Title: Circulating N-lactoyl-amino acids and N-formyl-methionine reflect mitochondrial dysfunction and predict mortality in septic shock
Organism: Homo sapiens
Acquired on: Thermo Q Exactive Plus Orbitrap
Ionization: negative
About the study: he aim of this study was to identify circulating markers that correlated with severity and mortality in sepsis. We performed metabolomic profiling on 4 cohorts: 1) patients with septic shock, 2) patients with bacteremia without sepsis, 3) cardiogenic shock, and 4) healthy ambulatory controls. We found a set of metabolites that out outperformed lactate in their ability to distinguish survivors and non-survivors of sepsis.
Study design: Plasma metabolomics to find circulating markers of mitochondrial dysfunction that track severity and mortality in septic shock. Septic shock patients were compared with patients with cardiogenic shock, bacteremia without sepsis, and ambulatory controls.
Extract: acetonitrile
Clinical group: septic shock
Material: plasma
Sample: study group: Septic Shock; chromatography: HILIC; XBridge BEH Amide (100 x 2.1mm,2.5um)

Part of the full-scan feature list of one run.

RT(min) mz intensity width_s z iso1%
7.06 313.172 8.1e4 7 - -
7.06 105.047 7.2e4 441 - -
7.06 103.004 6.1e4 109 - -
7.06 114.936 5.8e4 237 - -
7.06 569.054 4.0e4 7 - -
7.06 613.018 3.2e4 7 - -
7.06 230.078 2.4e4 47 - -
7.08 87.009 4.5e5 148 - -
7.08 260.998 3.5e5 20 - -
7.08 120.012 2.9e5 21 - -
7.08 343.003 9.4e4 26 - -
7.08 151.984 6.2e4 21 - -
7.08 336.993 5.1e4 10 - -
7.08 240.015 4.5e4 21 - -
7.08 575.071 4.0e4 6 - -
7.08 591.037 3.9e4 7 - -
7.08 163.025 3.7e4 129 - -
7.08 262.994 3.4e4 11 - -
7.08 553.090 3.3e4 9 - -
7.08 149.055 2.4e4 57 - -
7.10 320.062 3.7e5 6 - -
7.10 296.038 1.8e5 43 - -
7.10 302.052 1.5e5 5 - -
7.10 300.991 8.6e4 16 - -
7.10 358.976 7.1e4 35 - -
7.10 276.972 3.2e4 19 - -
7.10 382.994 2.8e4 24 - -
7.10 425.005 2.2e4 12 - -
7.12 85.005 2.8e5 5 - -
7.12 439.033 6.2e4 41 - -
7.12 380.958 4.0e4 44 - -
7.14 349.089 5.8e4 7 - -
7.14 145.014 5.5e4 78 - -
7.14 236.988 2.5e4 27 - -
7.16 700.713 4.7e4 11 2 84
7.21 722.708 2.3e5 11 2 83
7.21 202.120 2.8e4 14 - -
7.21 775.700 2.6e4 8 - -
7.21 125.900 2.4e4 11 - -
7.21 104.044 2.3e4 73 - -
